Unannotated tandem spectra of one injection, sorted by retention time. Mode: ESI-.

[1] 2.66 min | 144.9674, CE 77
m/z (Th)	Abund
59.014	5
74.962	16
87.009	100
89.949	3
99.082	2
118.030	2
144.968	4

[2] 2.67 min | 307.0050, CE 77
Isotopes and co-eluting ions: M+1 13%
m/z (Th)	Abund
61.988	5
79.957	2
86.970	2
87.009	100
108.991	1
127.001	9
137.987	5
197.007	17

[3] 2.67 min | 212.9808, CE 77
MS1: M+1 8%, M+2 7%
m/z (Th)	Abund
61.988	2
79.957	1
87.009	100
197.992	8

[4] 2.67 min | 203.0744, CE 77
m/z (Th)	Abund
61.091	43
80.097	47
121.030	100
190.194	44

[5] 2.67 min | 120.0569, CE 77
m/z (Th)	Abund
45.993	3
61.988	100
79.957	44
89.966	2
91.059	1
93.035	2
120.057	13

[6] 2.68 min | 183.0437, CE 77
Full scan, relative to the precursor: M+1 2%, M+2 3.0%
m/z (Th)	Abund
61.988	3
68.996	2
79.957	52
80.965	7
106.981	11
112.986	3
117.066	2
119.082	3
124.007	3
183.044	100

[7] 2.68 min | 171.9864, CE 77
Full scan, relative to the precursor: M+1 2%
m/z (Th)	Abund
45.993	3
61.988	100
87.009	14
101.981	5
134.865	1
136.863	2

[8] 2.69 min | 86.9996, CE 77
m/z (Th)	Abund
41.003	30
43.019	32
59.014	100
59.985	44

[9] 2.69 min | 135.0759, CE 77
m/z (Th)	Abund
61.988	14
65.015	3
66.010	8
79.957	5
80.965	2
87.045	2
99.926	7
109.942	100
118.968	2
135.076	29

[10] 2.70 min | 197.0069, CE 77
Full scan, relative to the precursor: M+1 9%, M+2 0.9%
m/z (Th)	Abund
86.970	1
87.009	100
127.001	6

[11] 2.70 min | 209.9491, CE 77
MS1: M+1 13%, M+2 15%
m/z (Th)	Abund
61.988	100
209.949	26

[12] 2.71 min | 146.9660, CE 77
m/z (Th)	Abund
45.993	4
61.988	100
87.009	3
146.966	1

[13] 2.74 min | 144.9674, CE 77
m/z (Th)	Abund
59.014	3
74.962	14
87.009	100
89.949	2
99.081	1
118.030	1
127.004	1
144.967	4

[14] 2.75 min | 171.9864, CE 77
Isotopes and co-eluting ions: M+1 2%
m/z (Th)	Abund
45.993	2
61.988	100
87.009	13
101.981	5
134.866	2
136.863	1

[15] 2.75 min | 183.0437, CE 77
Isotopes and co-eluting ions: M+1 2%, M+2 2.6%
m/z (Th)	Abund
61.988	5
68.996	3
75.056	2
79.957	60
80.965	7
106.981	13
112.986	5
119.082	4
124.008	3
183.044	100

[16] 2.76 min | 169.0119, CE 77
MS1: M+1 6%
m/z (Th)	Abund
59.014	3
87.009	100
126.989	1
134.865	2

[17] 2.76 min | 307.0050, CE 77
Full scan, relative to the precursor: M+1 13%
m/z (Th)	Abund
61.988	4
79.957	2
80.965	1
86.970	1
87.009	100
108.991	1
127.001	9
137.987	5
197.007	21

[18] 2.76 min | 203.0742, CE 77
m/z (Th)	Abund
59.014	100
59.902	73
102.094	65
183.074	77

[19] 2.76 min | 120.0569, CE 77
m/z (Th)	Abund
45.993	4
61.988	100
79.957	41
89.966	1
91.059	1
120.057	12

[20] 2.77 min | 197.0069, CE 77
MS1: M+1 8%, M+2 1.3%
m/z (Th)	Abund
87.009	100
127.001	5

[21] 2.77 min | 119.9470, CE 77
m/z (Th)	Abund
45.993	4
61.988	100
79.957	38
89.965	1
119.947	5

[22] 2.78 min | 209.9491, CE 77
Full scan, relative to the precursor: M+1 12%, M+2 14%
m/z (Th)	Abund
61.988	100
209.949	25

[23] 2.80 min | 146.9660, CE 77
m/z (Th)	Abund
45.993	3
61.988	100
87.009	4
146.966	2

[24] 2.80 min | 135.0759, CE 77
m/z (Th)	Abund
61.988	14
65.015	4
66.010	8
79.957	3
89.079	3
99.926	6
107.050	4
109.942	100
118.969	2
135.076	23

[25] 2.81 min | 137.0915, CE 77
m/z (Th)	Abund
63.962	4
79.957	100
80.965	77
90.083	32
93.973	16
111.938	3
119.976	8
120.984	4
125.963	6
137.092	38

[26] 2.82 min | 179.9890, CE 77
m/z (Th)	Abund
41.999	3
45.993	4
59.014	3
61.988	9
68.996	26
79.957	7
80.965	3
98.966	2
179.989	100

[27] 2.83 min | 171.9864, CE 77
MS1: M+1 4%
m/z (Th)	Abund
45.993	2
61.988	100
87.009	13
101.981	5
134.866	2
136.863	2

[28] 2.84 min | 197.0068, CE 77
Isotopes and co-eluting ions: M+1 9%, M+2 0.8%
m/z (Th)	Abund
87.009	100
127.001	4

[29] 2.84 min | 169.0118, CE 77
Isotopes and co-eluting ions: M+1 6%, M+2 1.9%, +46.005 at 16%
m/z (Th)	Abund
59.014	4
87.009	100
134.866	3

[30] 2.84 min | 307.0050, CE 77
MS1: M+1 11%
m/z (Th)	Abund
61.988	3
79.957	1
80.965	1
86.970	1
87.009	100
127.001	10
137.987	5
197.007	20

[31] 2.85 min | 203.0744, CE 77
m/z (Th)	Abund
59.014	100
97.109	56
121.148	54
129.961	48

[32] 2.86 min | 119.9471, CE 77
m/z (Th)	Abund
45.993	4
61.988	100
65.015	1
79.957	31
89.965	1
119.947	6

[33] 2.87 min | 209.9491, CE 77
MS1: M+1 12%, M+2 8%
m/z (Th)	Abund
61.988	100
209.949	26

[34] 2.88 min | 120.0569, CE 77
m/z (Th)	Abund
45.993	4
61.988	100
79.957	26
91.059	1
120.057	8

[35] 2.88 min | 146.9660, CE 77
m/z (Th)	Abund
45.993	3
61.988	100
71.050	1
87.009	4
146.966	1

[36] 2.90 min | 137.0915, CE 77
m/z (Th)	Abund
73.048	4
79.957	100
80.965	70
90.083	83
93.973	17
111.938	7
119.976	7
120.984	4
125.963	5
137.092	96

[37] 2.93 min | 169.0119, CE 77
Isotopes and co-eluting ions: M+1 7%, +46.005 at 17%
m/z (Th)	Abund
41.999	1
59.014	4
87.009	100
125.010	1
126.989	2
134.865	2

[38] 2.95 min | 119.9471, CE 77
m/z (Th)	Abund
45.993	3
61.988	100
79.957	22
91.059	1
119.947	7

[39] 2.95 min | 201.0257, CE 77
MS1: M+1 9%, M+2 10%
m/z (Th)	Abund
59.014	100
61.988	6
116.929	2
135.945	3
157.036	6
157.077	2
159.015	2
201.025	14

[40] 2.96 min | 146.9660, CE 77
m/z (Th)	Abund
45.993	3
61.988	100
87.009	3
146.966	1

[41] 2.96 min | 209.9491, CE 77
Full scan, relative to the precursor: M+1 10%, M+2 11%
m/z (Th)	Abund
61.988	100
209.949	26

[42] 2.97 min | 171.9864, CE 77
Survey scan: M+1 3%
m/z (Th)	Abund
45.993	2
61.988	100
76.970	1
87.009	14
101.981	4
134.865	2
136.863	3
154.948	5

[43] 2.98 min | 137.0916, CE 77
m/z (Th)	Abund
79.957	100
80.965	72
90.083	77
93.973	16
94.981	8
111.938	14
119.976	7
120.984	5
125.963	7
137.092	90

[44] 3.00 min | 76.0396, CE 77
m/z (Th)	Abund
76.012	1
76.040	100

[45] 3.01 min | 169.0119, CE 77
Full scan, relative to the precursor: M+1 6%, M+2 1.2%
m/z (Th)	Abund
41.999	2
59.014	4
61.988	2
85.041	1
87.009	100
109.041	3
126.989	1
134.865	3

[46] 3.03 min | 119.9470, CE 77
m/z (Th)	Abund
45.993	4
61.988	100
77.970	1
79.957	20
119.947	6

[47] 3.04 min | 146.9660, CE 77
m/z (Th)	Abund
45.993	3
61.988	100
87.009	1
146.966	1

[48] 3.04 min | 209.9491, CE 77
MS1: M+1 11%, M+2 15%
m/z (Th)	Abund
61.988	100
124.992	2
209.949	24

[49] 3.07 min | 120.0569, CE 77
m/z (Th)	Abund
45.993	3
61.988	100
77.970	1
79.957	18
120.057	10

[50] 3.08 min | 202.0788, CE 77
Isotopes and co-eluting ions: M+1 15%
m/z (Th)	Abund
59.014	100
61.988	10
91.040	4
116.050	3
117.929	5
121.030	46
121.089	4
137.940	5
142.066	4
158.061	8

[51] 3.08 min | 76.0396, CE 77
m/z (Th)	Abund
76.040	100

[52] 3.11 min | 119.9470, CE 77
m/z (Th)	Abund
45.993	3
61.988	100
79.957	17
119.947	6

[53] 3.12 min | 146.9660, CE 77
m/z (Th)	Abund
45.993	3
61.988	100
146.966	1

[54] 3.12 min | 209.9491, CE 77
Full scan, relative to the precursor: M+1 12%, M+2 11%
m/z (Th)	Abund
61.988	100
79.957	3
124.991	10
209.949	25

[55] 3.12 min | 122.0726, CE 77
m/z (Th)	Abund
40.019	3
46.002	8
59.014	2
61.988	41
64.970	3
75.064	36
79.957	100
94.030	2
94.981	47
122.073	82

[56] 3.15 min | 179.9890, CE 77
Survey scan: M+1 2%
m/z (Th)	Abund
41.999	4
45.993	5
59.014	4
61.988	26
68.996	24
94.925	7
94.981	4
119.947	5
121.944	3
179.989	100

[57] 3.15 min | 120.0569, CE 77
m/z (Th)	Abund
45.993	4
61.988	100
71.014	1
76.970	1
79.957	16
91.059	1
120.057	8

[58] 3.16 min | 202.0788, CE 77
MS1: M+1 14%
m/z (Th)	Abund
59.014	100
61.988	15
85.029	4
117.929	5
121.029	38
121.089	4
137.941	5
158.061	4
159.033	6
174.993	5

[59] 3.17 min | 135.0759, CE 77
m/z (Th)	Abund
41.015	2
61.988	17
66.010	14
73.030	4
92.025	2
99.926	8
107.050	4
108.045	3
109.942	100
135.076	25

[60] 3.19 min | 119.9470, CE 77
m/z (Th)	Abund
45.993	3
61.988	100
77.970	1
79.957	10
91.058	1
119.947	6

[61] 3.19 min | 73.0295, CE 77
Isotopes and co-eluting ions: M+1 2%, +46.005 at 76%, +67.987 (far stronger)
m/z (Th)	Abund
44.998	7
73.030	100

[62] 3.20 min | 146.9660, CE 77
m/z (Th)	Abund
45.993	3
61.988	100
146.966	1

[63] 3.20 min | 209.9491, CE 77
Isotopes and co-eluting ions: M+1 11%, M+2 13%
m/z (Th)	Abund
61.988	100
79.957	2
124.991	6
209.949	28

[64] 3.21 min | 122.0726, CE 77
m/z (Th)	Abund
45.993	3
46.002	5
59.014	2
61.988	100
63.993	2
64.970	3
75.064	27
79.957	93
94.981	42
122.073	60

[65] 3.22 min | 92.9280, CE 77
m/z (Th)	Abund
65.015	2
92.928	100

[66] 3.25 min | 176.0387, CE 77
m/z (Th)	Abund
44.998	43
59.014	70
61.988	42
71.014	77
72.993	100
85.030	38
87.009	81
99.009	92
117.020	32
134.048	36

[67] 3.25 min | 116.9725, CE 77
m/z (Th)	Abund
156.354	74
189.207	78
206.235	78
216.489	79
217.695	81
281.960	73
396.338	78
458.756	83
1208.858	100
1321.209	83

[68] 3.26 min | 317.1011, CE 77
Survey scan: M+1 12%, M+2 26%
m/z (Th)	Abund
53.924	36
61.988	100
79.957	37
92.928	47
94.925	75
135.946	39
172.838	39
218.800	37

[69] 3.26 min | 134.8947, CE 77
m/z (Th)	Abund
61.988	1
66.010	2
91.030	1
99.926	13
108.032	1
109.942	4
134.895	100

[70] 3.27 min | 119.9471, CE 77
m/z (Th)	Abund
45.993	3
61.988	100
79.957	9
119.947	8

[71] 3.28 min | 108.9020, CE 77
m/z (Th)	Abund
40.276	5
42.676	4
43.088	4
49.405	4
51.560	4
51.798	5
53.686	4
77.739	4
81.046	6
108.902	100

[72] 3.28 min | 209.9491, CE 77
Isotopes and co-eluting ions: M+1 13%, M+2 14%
m/z (Th)	Abund
61.988	100
209.949	32

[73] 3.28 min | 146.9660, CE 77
m/z (Th)	Abund
45.993	3
61.988	100
71.050	1

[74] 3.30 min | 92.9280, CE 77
m/z (Th)	Abund
92.928	100
93.009	2

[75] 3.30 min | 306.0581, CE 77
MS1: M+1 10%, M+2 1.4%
m/z (Th)	Abund
61.988	100
229.135	2

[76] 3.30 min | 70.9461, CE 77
m/z (Th)	Abund
41.003	6
48.217	2
50.599	3
54.310	3
70.946	100

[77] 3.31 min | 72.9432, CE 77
m/z (Th)	Abund
42.641	3
44.998	22
55.596	3
58.088	3
59.723	4
69.452	3
72.943	100

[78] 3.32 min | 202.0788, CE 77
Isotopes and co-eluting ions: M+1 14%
m/z (Th)	Abund
59.014	32
92.928	28
94.925	100
135.944	15
137.941	28
144.870	60
158.061	26
180.778	17

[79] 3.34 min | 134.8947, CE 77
m/z (Th)	Abund
66.010	1
91.030	1
99.926	13
109.942	2
134.895	100

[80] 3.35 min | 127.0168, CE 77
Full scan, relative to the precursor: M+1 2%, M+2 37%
m/z (Th)	Abund
41.999	100
42.943	36
58.063	35
72.943	39
100.004	95

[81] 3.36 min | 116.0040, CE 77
m/z (Th)	Abund
41.999	14
42.007	22
46.981	13
54.942	13
70.946	26
72.017	100
99.926	52
116.007	34

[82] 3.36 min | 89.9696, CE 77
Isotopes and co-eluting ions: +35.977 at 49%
m/z (Th)	Abund
65.043	28
72.943	100

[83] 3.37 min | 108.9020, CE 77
m/z (Th)	Abund
41.024	6
51.023	8
72.943	18
108.902	100

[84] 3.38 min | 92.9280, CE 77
m/z (Th)	Abund
45.924	1
64.007	1
65.014	1
92.928	100

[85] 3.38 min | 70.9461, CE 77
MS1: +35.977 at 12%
m/z (Th)	Abund
41.003	4
52.019	2
58.828	2
59.312	2
66.105	2
70.946	100

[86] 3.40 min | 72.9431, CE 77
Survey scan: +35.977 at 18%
m/z (Th)	Abund
40.760	3
44.089	3
44.998	17
48.100	3
53.299	3
64.214	3
68.439	3
72.943	100

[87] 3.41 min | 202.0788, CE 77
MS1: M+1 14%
m/z (Th)	Abund
59.014	28
79.876	29
94.925	100
147.818	28

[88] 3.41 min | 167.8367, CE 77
m/z (Th)	Abund
66.010	4
73.008	2
79.958	2
97.982	4
124.993	4
132.868	100
164.073	2
167.837	23

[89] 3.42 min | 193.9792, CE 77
m/z (Th)	Abund
70.946	100
85.041	6
87.973	27
91.978	2
93.034	3
97.041	3
139.052	4
147.958	2
150.056	4
166.063	4

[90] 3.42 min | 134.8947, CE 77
m/z (Th)	Abund
65.015	1
66.010	1
92.026	1
99.926	12
108.040	1
109.942	1
134.895	100

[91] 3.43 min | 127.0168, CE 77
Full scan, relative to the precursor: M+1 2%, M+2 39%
m/z (Th)	Abund
41.999	100
72.943	54
79.957	37
98.073	32
100.004	38
127.015	54

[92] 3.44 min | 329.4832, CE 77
m/z (Th)	Abund
70.946	100
72.943	62
87.973	47
89.970	41
123.949	27
125.947	25
140.976	28
142.973	26
221.155	20
236.105	14

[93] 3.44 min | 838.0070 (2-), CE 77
m/z (Th)	Abund
193.979	80
195.976	100
301.982	65
303.980	63
328.484	60
329.483	90
330.481	73
409.985	74
462.989	87
490.489	55

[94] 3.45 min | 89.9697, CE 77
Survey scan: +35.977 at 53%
m/z (Th)	Abund
45.938	30
72.943	100
80.035	27

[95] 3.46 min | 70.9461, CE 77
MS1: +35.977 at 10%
m/z (Th)	Abund
43.019	3
45.721	2
49.989	2
53.003	2
70.946	100

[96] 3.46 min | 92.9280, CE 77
m/z (Th)	Abund
65.015	1
92.928	100

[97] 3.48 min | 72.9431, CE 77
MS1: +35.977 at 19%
m/z (Th)	Abund
44.998	16
50.278	4
58.243	3
65.383	4
72.943	100

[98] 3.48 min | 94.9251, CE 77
m/z (Th)	Abund
44.069	1
67.030	2
76.970	3
79.957	2
93.079	1
94.925	100

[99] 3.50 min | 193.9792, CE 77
m/z (Th)	Abund
70.946	100
78.959	5
85.041	6
87.973	28
98.997	3
166.062	7

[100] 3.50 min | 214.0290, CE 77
m/z (Th)	Abund
59.014	64
71.014	42
85.030	39
87.009	46
99.009	34
101.025	100
129.020	56
154.948	41
160.832	33
179.056	42

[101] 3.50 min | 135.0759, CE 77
m/z (Th)	Abund
58.931	5
65.015	5
66.010	18
92.026	13
99.926	100
100.926	6
108.033	5
108.040	10
109.942	20
135.076	90

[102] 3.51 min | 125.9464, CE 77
m/z (Th)	Abund
41.015	38
41.999	44
70.946	55
72.943	100
83.917	13
101.003	14

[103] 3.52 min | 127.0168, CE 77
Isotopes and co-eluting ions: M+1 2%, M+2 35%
m/z (Th)	Abund
41.999	100
45.924	30
85.116	31
97.037	36
127.015	64

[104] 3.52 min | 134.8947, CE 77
m/z (Th)	Abund
50.013	1
65.014	1
65.943	1
66.010	2
92.025	2
99.926	13
108.040	1
109.942	1
134.895	100

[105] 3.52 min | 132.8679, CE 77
m/z (Th)	Abund
69.098	1
132.868	100

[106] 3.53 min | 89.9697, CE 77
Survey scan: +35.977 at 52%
m/z (Th)	Abund
44.022	63
60.080	40
72.943	100
74.069	43

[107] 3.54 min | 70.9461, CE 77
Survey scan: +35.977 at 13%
m/z (Th)	Abund
40.750	3
41.003	3
41.287	2
42.623	3
43.911	2
49.502	2
51.341	2
70.946	100

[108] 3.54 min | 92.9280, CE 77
m/z (Th)	Abund
47.131	1
54.337	1
57.550	1
79.185	1
84.205	1
92.928	100

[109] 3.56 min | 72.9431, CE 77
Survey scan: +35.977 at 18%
m/z (Th)	Abund
41.506	4
44.458	4
44.998	28
45.205	4
47.109	4
48.896	5
65.470	5
70.439	5
72.943	100

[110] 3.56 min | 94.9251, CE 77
m/z (Th)	Abund
94.925	100
94.965	6
94.981	12
94.995	3
95.025	10

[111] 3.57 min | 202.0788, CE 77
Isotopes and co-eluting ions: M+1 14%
m/z (Th)	Abund
50.562	72
56.163	66
59.014	100
72.307	67
84.745	75
97.160	79
121.089	96
185.548	85
186.586	71
186.618	69

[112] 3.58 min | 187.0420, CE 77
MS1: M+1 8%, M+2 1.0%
m/z (Th)	Abund
43.000	8
49.911	5
115.021	39
125.097	23
187.042	100

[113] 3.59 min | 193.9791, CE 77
m/z (Th)	Abund
70.946	100
87.973	36
109.931	4
136.977	4
166.062	5

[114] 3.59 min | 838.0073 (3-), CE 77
m/z (Th)	Abund
195.976	72
301.983	69
302.981	56
303.980	60
328.484	75
329.483	100
330.481	99
356.983	60
409.985	81
462.989	67

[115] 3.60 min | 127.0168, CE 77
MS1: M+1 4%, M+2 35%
m/z (Th)	Abund
41.999	100
92.912	12
99.009	13
127.015	67

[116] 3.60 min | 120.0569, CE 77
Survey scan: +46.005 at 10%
m/z (Th)	Abund
42.950	7
61.988	33
73.097	6
75.064	13
79.957	48
91.059	11
120.057	100

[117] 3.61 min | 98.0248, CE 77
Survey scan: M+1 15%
m/z (Th)	Abund
61.988	1
98.025	100

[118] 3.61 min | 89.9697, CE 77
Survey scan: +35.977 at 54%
m/z (Th)	Abund
43.064	41
44.009	47
44.022	93
72.943	100

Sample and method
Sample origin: Mus musculus
Acquired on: Thermo orbitrap exploris 240
Genotype: control (empty vector)
Time: 6 h
Material: differentiated brown adipocytes
Treatment: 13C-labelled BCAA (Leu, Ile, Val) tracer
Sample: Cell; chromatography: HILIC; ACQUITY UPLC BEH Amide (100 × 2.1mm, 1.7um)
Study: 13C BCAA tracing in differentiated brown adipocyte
